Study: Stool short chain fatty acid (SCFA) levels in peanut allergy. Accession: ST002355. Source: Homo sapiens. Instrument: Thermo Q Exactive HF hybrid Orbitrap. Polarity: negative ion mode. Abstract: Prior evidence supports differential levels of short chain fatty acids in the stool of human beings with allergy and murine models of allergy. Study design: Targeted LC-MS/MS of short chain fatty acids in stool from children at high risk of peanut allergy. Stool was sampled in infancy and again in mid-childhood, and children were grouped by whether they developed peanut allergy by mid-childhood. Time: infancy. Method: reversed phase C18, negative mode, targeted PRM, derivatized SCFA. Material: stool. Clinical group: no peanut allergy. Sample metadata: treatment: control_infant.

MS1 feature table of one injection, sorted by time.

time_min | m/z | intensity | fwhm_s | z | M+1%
10.00 | 393.1727 | 5.1e3 | 2 | - | -
10.01 | 214.9936 | 7.8e3 | 10 | - | -
10.01 | 221.9028 | 6.8e3 | 4 | - | -
10.01 | 397.0110 | 7.2e3 | 7 | - | -
10.01 | 333.8988 | 7.1e3 | 4 | - | -
10.01 | 232.9447 | 7.1e3 | 7 | - | -
10.02 | 236.9793 | 7.3e3 | 8 | - | -
10.02 | 166.0139 | 8.1e3 | 11 | - | -
10.02 | 234.9343 | 8.1e3 | 24 | - | -
10.02 | 285.1266 | 7.9e3 | 8 | - | -
10.02 | 150.9461 | 7.2e3 | 9 | - | -
10.02 | 217.8540 | 6.3e3 | 2 | - | -
10.02 | 208.0726 | 6.1e3 | 2 | - | -
10.02 | 161.8934 | 6.0e3 | 2 | - | -
10.03 | 329.0435 | 7.4e3 | 4 | - | -
10.03 | 219.0450 | 8.0e3 | 12 | - | -
10.03 | 302.9917 | 6.8e3 | 2 | - | -
10.03 | 342.9839 | 6.6e3 | 2 | - | -
10.03 | 299.0528 | 6.3e3 | 1 | - | -
10.03 | 160.8414 | 6.4e3 | 2 | - | -
10.04 | 256.1022 | 1.3e4 | 4 | - | -
10.04 | 393.0200 | 9.5e3 | 10 | - | -
10.04 | 208.0361 | 9.4e3 | 2 | - | -
10.04 | 209.9188 | 8.5e3 | 18 | - | -
10.04 | 304.9178 | 7.2e3 | 2 | - | -
10.04 | 406.0209 | 7.0e3 | 4 | - | -
10.04 | 199.0009 | 6.8e3 | 2 | - | -
10.04 | 379.0044 | 8.0e3 | 7 | - | -
10.04 | 212.9962 | 7.7e3 | 9 | - | -
10.04 | 289.0083 | 6.7e3 | 3 | - | -
10.05 | 330.8998 | 9.1e3 | 34 | - | -
10.05 | 477.0388 | 8.6e3 | 7 | - | -
10.05 | 153.8678 | 7.9e3 | 2 | - | -
10.05 | 176.9516 | 6.4e3 | 4 | - | -
10.05 | 417.0377 | 6.3e3 | 2 | - | -
10.05 | 429.0012 | 6.2e3 | 2 | - | -
10.05 | 349.0296 | 7.8e3 | 8 | - | -
10.05 | 375.0092 | 7.7e3 | 5 | - | -
10.05 | 473.0055 | 7.2e3 | 4 | - | -
10.06 | 234.1582 | 8.5e3 | 16 | - | -
10.06 | 224.9957 | 6.8e3 | 4 | - | -
10.06 | 377.0449 | 6.6e3 | 4 | - | -
10.06 | 228.9637 | 7.2e3 | 18 | - | -
10.06 | 352.9886 | 7.1e3 | 2 | - | -
10.06 | 184.8954 | 5.4e3 | 2 | - | -
10.07 | 339.0289 | 1.9e4 | 57 | - | -
10.07 | 341.0955 | 1.6e4 | 3 | - | -
10.07 | 321.0383 | 8.0e3 | 6 | - | -
10.07 | 174.9983 | 7.1e3 | 2 | - | -
10.07 | 192.9453 | 1.1e4 | 13 | - | -
10.07 | 409.0312 | 6.6e3 | 3 | - | -
10.07 | 227.0422 | 1.6e4 | 3 | - | -
10.07 | 150.9461 | 8.1e3 | 8 | - | -
10.07 | 243.9471 | 7.5e3 | 9 | - | -
10.07 | 185.0274 | 7.0e3 | 2 | - | -
10.08 | 220.9843 | 1.3e4 | 17 | - | -
10.08 | 283.0579 | 1.2e4 | 64 | - | -
10.08 | 241.1448 | 9.5e3 | 2 | - | -
10.08 | 173.0226 | 9.4e3 | 64 | - | -
10.08 | 230.9090 | 8.2e3 | 14 | - | -
10.08 | 232.9855 | 6.4e3 | 6 | - | -
10.09 | 446.9069 | 1.1e4 | 79 | - | -
10.09 | 383.0518 | 8.5e3 | 14 | - | -
10.09 | 199.0018 | 7.0e3 | 2 | - | -
10.09 | 235.9901 | 1.7e4 | 15 | - | -
10.09 | 365.0447 | 8.4e3 | 21 | - | -
10.09 | 477.0388 | 8.1e3 | 2 | - | -
10.10 | 285.0011 | 8.5e3 | 17 | - | -
10.10 | 365.1410 | 8.4e3 | 5 | - | -
10.10 | 362.9705 | 7.7e3 | 2 | - | -
10.10 | 289.0083 | 6.8e3 | 2 | - | -
10.10 | 409.0511 | 6.8e3 | 5 | - | -
10.10 | 161.9129 | 6.5e3 | 3 | - | -
10.10 | 217.8539 | 5.7e3 | 5 | - | -
10.10 | 267.9092 | 8.4e3 | 38 | - | -
10.10 | 417.0380 | 6.6e3 | 1 | - | -
10.10 | 207.9844 | 5.5e3 | 3 | - | -
10.11 | 251.0316 | 9.7e3 | 48 | - | -
10.11 | 212.9975 | 8.8e3 | 11 | - | -
10.11 | 361.9554 | 6.9e3 | 3 | - | -
10.11 | 180.9913 | 6.8e3 | 3 | - | -
10.11 | 361.0138 | 8.1e3 | 5 | - | -
10.11 | 187.9415 | 7.8e3 | 12 | - | -
10.11 | 229.9011 | 7.3e3 | 4 | - | -
10.11 | 154.9954 | 6.6e3 | 3 | - | -
10.11 | 461.0442 | 5.9e3 | 2 | - | -
10.12 | 443.2393 | 8.6e3 | 1 | - | -
10.12 | 174.9138 | 6.3e3 | 3 | - | -
10.12 | 441.2422 | 2.3e4 | 3 | - | -
10.12 | 229.1446 | 2.0e4 | 5 | - | -
10.12 | 453.0192 | 8.7e3 | 3 | - | -
10.13 | 326.0167 | 7.7e3 | 7 | - | -
10.13 | 298.8879 | 6.5e3 | 2 | - | -
10.13 | 312.0011 | 1.3e4 | 15 | - | -
10.13 | 345.0385 | 9.0e3 | 12 | - | -
10.13 | 329.0436 | 8.4e3 | 6 | - | -
10.13 | 424.0114 | 6.2e3 | 3 | - | -
10.13 | 342.9840 | 5.6e3 | 4 | - | -
10.14 | 473.0058 | 6.2e3 | 3 | - | -
10.14 | 235.8613 | 1.3e4 | 6 | - | -
10.14 | 169.0864 | 8.9e3 | 7 | - | -
10.14 | 291.0276 | 7.3e3 | 10 | - | -
10.15 | 165.0551 | 1.1e4 | 8 | - | -
10.15 | 299.0528 | 7.1e3 | 3 | - | -
10.15 | 203.0135 | 6.7e3 | 4 | - | -
10.15 | 278.9913 | 8.7e3 | 18 | - | -
10.15 | 328.9872 | 8.6e3 | 6 | - | -
10.15 | 242.8749 | 6.7e3 | 8 | - | -
10.16 | 302.9874 | 9.1e3 | 8 | - | -
10.16 | 208.0726 | 5.4e3 | 2 | - | -
10.16 | 388.9865 | 8.4e3 | 5 | - | -
10.16 | 282.9541 | 7.5e3 | 4 | - | -
10.16 | 305.0032 | 7.2e3 | 5 | - | -
10.16 | 162.8384 | 6.5e3 | 5 | - | -
10.16 | 160.8414 | 5.7e3 | 3 | - | -
10.16 | 227.9668 | 5.3e3 | 2 | - | -
10.16 | 237.1134 | 9.5e3 | 2 | - | -
10.17 | 278.0787 | 1.1e4 | 2 | - | -
10.17 | 399.0265 | 9.8e3 | 39 | - | -
10.17 | 232.9447 | 8.8e3 | 13 | - | -
10.17 | 403.2497 | 2.4e4 | 3 | 1 | 33
10.17 | 292.9873 | 2.2e4 | 35 | - | -
10.17 | 295.0218 | 9.4e3 | 73 | - | -
10.17 | 242.9897 | 7.2e3 | 2 | - | -
10.17 | 434.9917 | 6.7e3 | 4 | - | -
10.18 | 383.0518 | 9.4e3 | 5 | - | -
10.18 | 443.0169 | 8.1e3 | 16 | - | -
10.18 | 430.9968 | 8.0e3 | 3 | - | -
10.18 | 330.8998 | 7.3e3 | 5 | - | -
10.18 | 264.9349 | 9.8e3 | 82 | - | -
10.18 | 275.0127 | 9.2e3 | 6 | - | -
10.18 | 450.2589 | 8.1e3 | 2 | - | -
10.18 | 375.8785 | 7.7e3 | 12 | - | -
10.18 | 166.0139 | 7.6e3 | 6 | - | -
10.19 | 365.0449 | 7.7e3 | 2 | - | -
10.19 | 304.9873 | 7.4e3 | 7 | - | -
10.19 | 261.0166 | 6.8e3 | 2 | - | -
10.19 | 242.0340 | 1.3e4 | 3 | - | -
10.19 | 299.1493 | 9.6e3 | 22 | - | -
10.19 | 224.9792 | 6.7e3 | 3 | - | -
10.19 | 198.9997 | 6.0e3 | 2 | - | -
10.19 | 271.0379 | 5.8e3 | 5 | - | -
10.20 | 429.0010 | 8.6e3 | 5 | - | -
10.20 | 356.8313 | 7.6e3 | 13 | - | -
10.20 | 420.9929 | 7.2e3 | 7 | - | -
10.20 | 467.0143 | 6.2e3 | 2 | - | -
10.20 | 362.9416 | 5.7e3 | 1 | - | -
10.20 | 235.8619 | 1.6e4 | 11 | - | -
10.20 | 352.9886 | 7.9e3 | 4 | - | -
10.20 | 174.9143 | 7.7e3 | 7 | - | -
10.20 | 161.9130 | 7.5e3 | 11 | - | -
10.20 | 219.8625 | 6.4e3 | 4 | - | -
10.20 | 321.0383 | 6.1e3 | 2 | - | -
10.20 | 299.0528 | 5.5e3 | 3 | - | -
10.21 | 421.2276 | 9.6e3 | 20 | - | -
10.21 | 205.0869 | 9.5e3 | 8 | - | -
10.21 | 208.9841 | 9.4e3 | 10 | - | -
10.21 | 366.9842 | 7.4e3 | 3 | - | -
10.21 | 436.9876 | 8.0e3 | 4 | - | -
10.21 | 245.0048 | 8.0e3 | 11 | - | -
10.21 | 393.1727 | 6.4e3 | 2 | - | -
10.22 | 327.9745 | 8.1e3 | 12 | - | -
10.22 | 333.9388 | 8.1e3 | 10 | - | -
10.22 | 174.9258 | 7.5e3 | 3 | - | -
10.22 | 248.0803 | 9.2e3 | 16 | - | -
10.22 | 424.0115 | 6.9e3 | 2 | - | -
10.22 | 230.9001 | 5.8e3 | 3 | - | -
10.23 | 361.0140 | 7.4e3 | 4 | - | -
10.23 | 461.0077 | 6.5e3 | 5 | - | -
10.23 | 267.0266 | 1.1e4 | 79 | - | -
10.23 | 267.9092 | 8.1e3 | 17 | - | -
10.23 | 430.9970 | 7.7e3 | 3 | - | -
10.23 | 383.0518 | 7.6e3 | 2 | - | -
10.23 | 237.9249 | 7.3e3 | 16 | - | -
10.23 | 185.0274 | 7.2e3 | 9 | - | -
10.23 | 161.0350 | 2.4e4 | 3 | - | -
10.23 | 334.9983 | 1.5e4 | 63 | - | -
10.23 | 317.0031 | 9.1e3 | 9 | - | -
10.23 | 229.9011 | 7.6e3 | 7 | - | -
10.23 | 479.0344 | 7.4e3 | 4 | - | -
10.23 | 392.0053 | 7.4e3 | 10 | - | -
10.23 | 291.0276 | 7.3e3 | 4 | - | -
10.23 | 247.9240 | 6.9e3 | 4 | - | -
10.24 | 398.9904 | 8.0e3 | 11 | - | -
10.24 | 239.0147 | 7.8e3 | 10 | - | -
10.24 | 221.9028 | 6.6e3 | 8 | - | -
10.24 | 375.0094 | 8.7e3 | 11 | - | -
10.24 | 397.0110 | 7.0e3 | 5 | - | -
10.24 | 333.8988 | 6.7e3 | 3 | - | -
10.25 | 217.9629 | 1.4e4 | 3 | - | -
10.25 | 282.9501 | 1.0e4 | 60 | - | -
10.25 | 251.0151 | 7.7e3 | 4 | - | -
10.25 | 251.0928 | 6.5e3 | 4 | - | -
10.25 | 207.8774 | 5.9e3 | 3 | - | -
10.25 | 261.0167 | 6.7e3 | 3 | - | -
10.25 | 468.9937 | 5.7e3 | 3 | - | -
10.25 | 166.0140 | 5.6e3 | 2 | - | -
10.26 | 322.9938 | 7.4e3 | 4 | - | -
10.26 | 287.9061 | 7.2e3 | 4 | - | -
10.26 | 176.9516 | 6.6e3 | 9 | - | -
